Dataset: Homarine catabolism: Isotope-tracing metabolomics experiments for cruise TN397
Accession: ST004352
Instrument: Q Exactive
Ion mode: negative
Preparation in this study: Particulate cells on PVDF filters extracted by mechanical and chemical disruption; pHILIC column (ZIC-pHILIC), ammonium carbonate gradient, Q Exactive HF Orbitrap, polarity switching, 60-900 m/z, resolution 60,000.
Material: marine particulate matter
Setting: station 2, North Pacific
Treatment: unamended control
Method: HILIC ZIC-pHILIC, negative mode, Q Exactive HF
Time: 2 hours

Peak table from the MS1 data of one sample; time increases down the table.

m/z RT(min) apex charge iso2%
246.9824 10.75 1.6e5 - -
355.9848 10.75 1.3e5 - -
327.4861 10.75 1.0e5 - -
461.9914 10.75 9.5e4 - -
127.9425 10.75 8.9e4 - -
624.9955 10.75 8.5e4 - -
466.9840 10.75 7.7e4 - -
597.4957 10.75 7.5e4 - -
625.9940 10.75 7.3e4 - -
110.9158 10.75 7.1e4 - -
437.4870 10.75 6.2e4 - -
434.4912 10.75 5.8e4 - -
408.9880 10.75 5.6e4 - -
307.1040 10.75 4.9e4 - -
108.9187 10.77 2.1e5 - -
144.8689 10.77 2.1e5 - -
146.8659 10.77 2.0e5 - -
407.9895 10.77 1.1e5 - -
199.9699 10.77 1.0e5 - -
357.9819 10.77 8.9e4 - -
463.9881 10.77 8.7e4 - -
489.4916 10.77 7.0e4 - -
410.9851 10.77 6.7e4 - -
543.4937 10.77 5.8e4 - -
569.9946 10.77 5.7e4 - -
384.4836 10.77 4.8e4 - -
695.3344 10.78 5.2e4 - -
622.9981 10.80 7.2e4 - -
99.0188 10.81 7.7e4 - -
94.9240 10.83 3.5e5 - -
305.0882 10.83 9.2e4 - -
92.9269 10.84 5.0e5 - -
111.9258 10.84 8.5e4 - -
191.0193 10.84 5.1e4 - -
100.9700 10.86 7.0e4 - -
97.9720 10.87 2.3e5 - -
217.0483 10.89 5.1e5 - -
112.9221 10.89 4.0e5 1 26
118.0500 10.89 2.5e5 - -
126.9026 10.89 1.9e5 - -
98.9728 10.89 1.7e5 - -
128.8997 10.89 1.3e5 - -
92.9269 10.90 4.7e5 - -
94.9560 10.90 1.2e5 - -
232.9247 10.90 6.8e4 - -
219.0454 10.92 1.9e5 - -
134.8827 10.92 1.8e5 - -
181.0713 10.92 1.1e5 - -
286.9123 10.92 1.1e5 - -
159.9047 10.92 9.5e4 - -
330.9195 10.92 7.6e4 - -
93.9596 10.92 6.5e4 - -
288.9090 10.92 5.9e4 - -
155.9104 10.93 5.2e5 1 103
92.9588 10.93 3.3e5 - -
217.9299 10.93 2.5e5 - -
219.9269 10.93 2.3e5 - -
122.0350 10.93 2.2e5 - -
136.8907 10.93 1.5e5 - -
108.9364 10.93 1.4e5 - -
79.9562 10.93 1.4e5 - -
247.0406 10.93 1.2e5 - -
312.9087 10.93 7.6e4 - -
181.9655 10.93 6.5e4 - -
216.0890 10.93 4.7e4 - -
210.9315 10.95 4.4e5 - -
134.8937 10.95 3.6e5 - -
209.9339 10.95 1.2e5 - -
132.8669 10.95 6.1e4 - -
107.0371 10.95 5.1e4 - -
169.8334 10.96 6.2e4 - -
117.0910 10.96 5.8e4 - -
61.0366 10.96 4.6e4 - -
128.0316 10.98 5.4e5 - -
330.0613 10.98 9.2e4 - -
204.0511 10.98 6.8e4 - -
74.9608 10.98 5.7e4 - -
167.8361 10.98 4.7e4 - -
228.0699 10.99 4.7e4 - -
115.0754 11.01 2.9e5 - -
201.0778 11.04 6.7e4 - -
172.0244 11.04 5.7e4 - -
203.0935 11.04 4.5e4 - -
166.0537 11.06 5.0e5 - -
101.0597 11.10 1.8e5 - -
321.0498 11.12 1.7e5 - -
214.0805 11.12 9.3e4 - -
140.9648 11.12 5.9e4 - -
165.0398 11.13 1.6e5 - -
154.0615 11.13 1.4e5 - -
61.0084 11.13 4.7e4 - -
76.9869 11.15 3.3e5 - -
122.0350 11.15 3.2e5 - -
225.0892 11.15 7.4e4 - -
216.0889 11.15 6.1e4 - -
95.9750 11.17 3.7e5 - -
61.9982 11.17 1.0e5 - -
61.0359 11.17 9.6e4 - -
174.9542 11.17 6.1e4 - -
148.9611 11.18 8.6e4 - -
215.0327 11.18 8.3e4 - -
235.9536 11.18 4.6e4 - -
312.1305 11.21 4.0e5 1 -
72.9919 11.21 1.3e5 - -
191.0558 11.21 1.1e5 - -
137.0459 11.21 5.9e4 - -
250.1296 11.21 5.7e4 - -
112.0394 11.21 5.5e4 - -
61.0431 11.21 5.2e4 - -
115.0754 11.23 3.1e5 - -
286.1068 11.23 1.2e5 - -
135.9701 11.23 5.7e4 - -
145.0135 11.23 5.1e4 - -
288.1038 11.23 4.8e4 - -
215.0098 11.24 4.8e4 - -
236.1141 11.26 6.0e4 - -
211.9123 11.26 4.9e4 - -
85.0284 11.27 3.2e5 - -
280.1041 11.27 2.6e5 - -
158.0717 11.27 6.9e4 - -
237.0616 11.29 7.9e4 - -
289.0547 11.29 7.3e4 - -
148.0621 11.29 5.8e4 - -
77.9685 11.29 4.7e4 - -
61.0271 11.31 9.5e4 - -
214.0806 11.31 6.9e4 - -
289.0420 11.32 1.2e5 - -
228.0889 11.32 4.8e4 - -
535.1524 11.34 1.8e5 - -
146.0545 11.34 4.7e4 - -
441.0378 11.35 1.0e5 - -
183.0671 11.35 5.7e4 - -
88.0393 11.37 4.5e5 - -
331.1152 11.37 4.4e5 1 -
287.1252 11.37 1.1e5 - -
117.0448 11.37 6.0e4 - -
174.0667 11.37 5.8e4 - -
156.0560 11.37 5.0e4 - -
94.0399 11.37 5.0e4 - -
122.0349 11.38 2.5e5 - -
61.0042 11.38 6.7e4 - -
142.0402 11.38 4.9e4 - -
195.0506 11.40 3.2e5 - -
178.0365 11.40 9.8e4 - -
100.0030 11.40 6.9e4 - -
185.0413 11.40 6.5e4 - -
115.0390 11.41 2.5e5 - -
171.1385 11.41 4.6e4 - -
61.0012 11.43 4.0e5 - -
127.0503 11.43 1.4e5 - -
73.0158 11.43 6.0e4 - -
84.0273 11.43 5.2e4 - -
99.9691 11.43 5.0e4 - -
131.0454 11.44 3.8e5 - -
173.0450 11.44 3.2e5 - -
76.9869 11.44 3.0e5 - -
129.0548 11.44 6.9e4 - -
122.0350 11.46 3.2e5 - -
176.0572 11.46 5.5e4 - -
205.0720 11.46 5.3e4 - -
138.0318 11.47 1.3e5 - -
243.0990 11.49 1.8e5 - -
118.0500 11.49 6.8e4 - -
132.9834 11.52 1.5e5 - -
134.9810 11.54 7.3e4 - -
78.9579 11.55 6.9e4 - -
140.9647 11.55 5.4e4 - -
292.0726 11.57 1.3e5 - -
256.0957 11.60 1.5e5 - -
214.0806 11.60 8.0e4 - -
157.0115 11.60 6.0e4 - -
129.0297 11.60 5.6e4 - -
71.0127 11.61 4.0e5 - -
197.0217 11.61 1.8e5 - -
242.0802 11.61 9.4e4 - -
226.0486 11.63 6.0e4 - -
61.0014 11.66 2.8e5 - -
101.0597 11.66 1.8e5 - -
156.9432 11.66 7.8e4 - -
144.0144 11.66 5.8e4 - -
116.0344 11.66 5.7e4 - -
150.9374 11.66 4.5e4 - -
61.0360 11.67 1.2e5 - -
77.9685 11.67 9.5e4 - -
232.9247 11.69 3.1e5 - -
278.0010 11.69 1.4e5 - -
155.9463 11.69 1.2e5 - -
311.9020 11.69 4.6e4 - -
174.9543 11.70 2.2e5 - -
209.9339 11.70 1.3e5 - -
292.8919 11.70 7.6e4 - -
173.9569 11.72 2.9e5 1 -
286.9125 11.72 2.0e5 - -
310.9027 11.72 1.5e5 - -
142.0402 11.72 9.6e4 - -
130.9564 11.72 9.5e4 - -
108.0386 11.72 9.2e4 - -
78.9657 11.72 8.6e4 - -
152.9704 11.72 8.6e4 - -
120.0193 11.72 7.7e4 - -
94.0400 11.72 4.9e4 - -
146.0545 11.72 4.8e4 - -
210.9315 11.73 4.0e5 - -
122.0350 11.73 3.9e5 - -
76.9869 11.73 3.2e5 - -
97.0397 11.73 2.7e5 - -
134.9597 11.73 2.2e5 - -
146.0353 11.73 1.3e5 - -
94.0036 11.73 1.1e5 - -
160.0621 11.73 8.4e4 - -
164.0823 11.73 6.6e4 - -
119.0354 11.73 5.0e4 - -
194.9056 11.75 1.5e5 - -
288.9093 11.75 1.1e5 - -
214.0797 11.75 8.4e4 - -
61.0369 11.75 8.4e4 - -
140.9648 11.75 5.8e4 - -
137.9397 11.77 1.6e5 - -
98.9729 11.77 7.5e4 - -
259.0133 11.77 5.3e4 - -
117.0911 11.78 7.1e4 - -
102.0549 11.80 4.6e5 - -
255.2333 11.80 1.6e5 - -
164.0710 11.80 7.8e4 - -
88.9870 11.80 7.0e4 - -
167.0570 11.80 4.8e4 - -
346.0564 11.81 3.1e5 1 -
148.0509 11.83 4.5e5 - -
135.9442 11.83 4.4e5 - -
122.0350 11.83 4.3e5 - -
259.0414 11.83 9.5e4 - -
174.0779 11.83 8.6e4 - -
148.0620 11.83 7.8e4 - -
164.0459 11.83 7.1e4 - -
193.0728 11.83 5.3e4 - -
154.0615 11.83 5.2e4 - -
239.1055 11.83 5.1e4 - -
169.0513 11.83 4.9e4 - -
84.0444 11.83 4.7e4 - -
124.0507 11.84 2.9e5 - -
116.9276 11.84 2.5e5 - -
115.0504 11.84 7.2e4 - -
191.0569 11.84 6.3e4 - -
204.0887 11.84 5.0e4 - -
188.0561 11.86 3.7e5 1 -
235.9536 11.86 7.4e4 - -
156.0559 11.86 6.7e4 - -
151.0617 11.86 5.9e4 - -
115.0292 11.86 5.3e4 - -
99.0078 11.86 4.4e4 - -
283.2647 11.87 1.3e5 - -
191.0933 11.87 6.4e4 - -
320.0115 11.89 2.2e5 - -
237.1245 11.90 1.0e5 - -
61.0270 11.92 1.2e5 - -
226.9152 11.92 5.7e4 - -
93.0196 11.92 5.5e4 - -
99.9691 11.94 5.1e4 - -
103.0583 11.95 1.4e5 - -
214.0813 11.95 1.0e5 - -
200.0567 11.95 7.8e4 - -
228.0700 11.95 7.2e4 - -
208.0825 11.95 6.7e4 - -
135.9701 11.95 5.7e4 - -
131.0355 11.97 4.8e5 - -
148.0506 11.97 3.1e5 - -
225.0892 11.97 5.8e4 - -
196.0625 11.97 5.6e4 - -
158.0352 11.97 5.2e4 - -
315.0811 11.98 8.5e4 - -
145.9519 11.98 7.4e4 - -
92.0495 12.00 1.6e5 - -
147.0292 12.00 1.3e5 - -
215.0741 12.00 1.3e5 - -
147.0423 12.00 1.1e5 - -
129.0185 12.00 8.1e4 - -
203.9916 12.00 7.3e4 - -
315.0691 12.01 2.4e5 1 -
205.1596 12.01 7.9e4 - -
331.0466 12.01 6.1e4 - -
186.0254 12.03 4.7e5 1 21
168.0272 12.03 2.3e5 - -
202.0031 12.03 1.6e5 - -
214.0808 12.03 9.7e4 - -
80.0107 12.03 4.4e4 - -
272.0545 12.04 1.5e5 - -
157.0115 12.04 6.2e4 - -
284.2682 12.04 4.5e4 - -
194.9966 12.06 1.4e5 - -
488.1628 12.06 5.9e4 - -
169.0976 12.06 5.0e4 - -
181.0137 12.07 1.5e5 - -
170.9963 12.09 6.6e4 - -
226.9131 12.09 5.4e4 - -
112.0142 12.10 7.1e4 - -
217.0830 12.12 9.3e4 - -
174.0667 12.12 7.1e4 - -
178.0617 12.12 6.4e4 - -
148.0622 12.12 6.2e4 - -
93.0276 12.12 5.1e4 - -
116.0244 12.13 1.5e5 - -
214.0810 12.13 1.1e5 - -
196.0625 12.13 5.5e4 - -
203.0935 12.13 5.4e4 - -
94.9306 12.13 5.4e4 - -
341.1093 12.15 3.1e5 - -
135.0668 12.15 1.1e5 - -
151.0618 12.15 6.4e4 - -
126.0300 12.15 6.2e4 - -
212.2362 12.15 6.1e4 - -
377.0863 12.16 7.3e4 - -
95.0604 12.16 6.2e4 - -
61.0360 12.18 1.1e5 - -
94.0036 12.19 7.2e4 - -
91.0390 12.21 6.8e4 - -
164.0459 12.24 9.3e4 - -
339.0247 12.24 9.0e4 - -
80.0243 12.24 5.0e4 - -
93.0448 12.24 4.9e4 - -
88.9870 12.25 5.6e4 - -
239.1060 12.25 5.5e4 - -
76.9869 12.27 4.0e5 - -
134.9597 12.27 2.0e5 - -
84.0273 12.27 7.7e4 - -
80.0107 12.27 6.0e4 - -
160.0609 12.28 3.2e5 - -
174.0879 12.28 1.2e5 - -
78.9657 12.28 6.4e4 - -
77.9685 12.28 6.2e4 - -
131.0817 12.30 1.6e5 - -
152.9705 12.30 7.6e4 - -
174.0404 12.33 5.2e4 - -
232.9247 12.35 6.7e4 - -
166.0286 12.35 6.2e4 - -
61.0011 12.36 3.8e5 - -
199.1702 12.36 4.7e4 - -
173.9570 12.38 9.4e4 - -
154.9466 12.41 2.6e5 - -
205.1595 12.41 5.8e4 - -
230.1049 12.41 4.7e4 - -
88.0393 12.42 2.6e5 - -
172.0097 12.42 1.6e5 - -
115.0027 12.42 6.2e4 - -
187.9873 12.42 4.6e4 - -
61.0175 12.44 4.7e5 - -
122.0350 12.44 3.3e5 - -
182.0582 12.44 9.5e4 - -
174.9542 12.44 6.9e4 - -
142.0402 12.44 6.8e4 - -
115.0292 12.44 5.6e4 - -
94.9307 12.44 4.7e4 - -
84.0444 12.44 4.5e4 - -
213.0889 12.46 5.6e4 - -
78.9579 12.47 8.2e4 - -
95.9750 12.47 6.3e4 - -
94.9631 12.47 5.9e4 - -
122.0349 12.49 3.1e5 - -
61.0024 12.49 1.6e5 - -
244.0593 12.49 1.2e5 - -
204.0887 12.49 5.4e4 - -
61.0368 12.50 7.6e4 - -
61.0271 12.52 9.3e4 - -
68.0243 12.55 4.8e4 - -
142.9800 12.57 5.1e4 - -
94.9560 12.57 4.5e4 - -
154.0615 12.58 5.2e4 - -
115.0292 12.60 5.9e4 - -
179.0569 12.60 5.5e4 - -
94.0400 12.61 6.8e4 - -
178.0617 12.61 6.1e4 - -
122.0350 12.63 3.8e5 - -
214.0801 12.63 7.1e4 - -
132.0194 12.63 4.9e4 - -
135.9701 12.63 4.7e4 - -
61.0361 12.64 1.1e5 - -
306.0501 12.64 6.9e4 - -
228.0889 12.66 6.6e4 - -
172.9762 12.66 6.1e4 - -
61.0174 12.67 4.0e5 - -
165.0187 12.69 1.2e5 - -
61.0046 12.69 6.2e4 - -
171.1384 12.69 5.5e4 - -
61.0098 12.72 4.9e4 - -
118.0401 12.73 4.0e5 - -
169.0514 12.73 7.2e4 - -
144.0558 12.75 1.4e5 - -
213.0737 12.75 9.1e4 - -
134.8938 12.77 4.5e4 - -
129.0184 12.78 9.0e4 - -
134.0463 12.78 8.1e4 - -
94.0393 12.78 5.6e4 - -
176.0823 12.80 5.9e4 - -
230.1048 12.80 5.1e4 - -
85.0396 12.80 4.5e4 - -
61.0269 12.81 8.8e4 - -
95.9750 12.81 5.2e4 - -
171.0058 12.83 3.8e5 - -
116.0343 12.83 6.6e4 - -
167.0568 12.83 5.8e4 - -
214.0795 12.84 8.2e4 - -
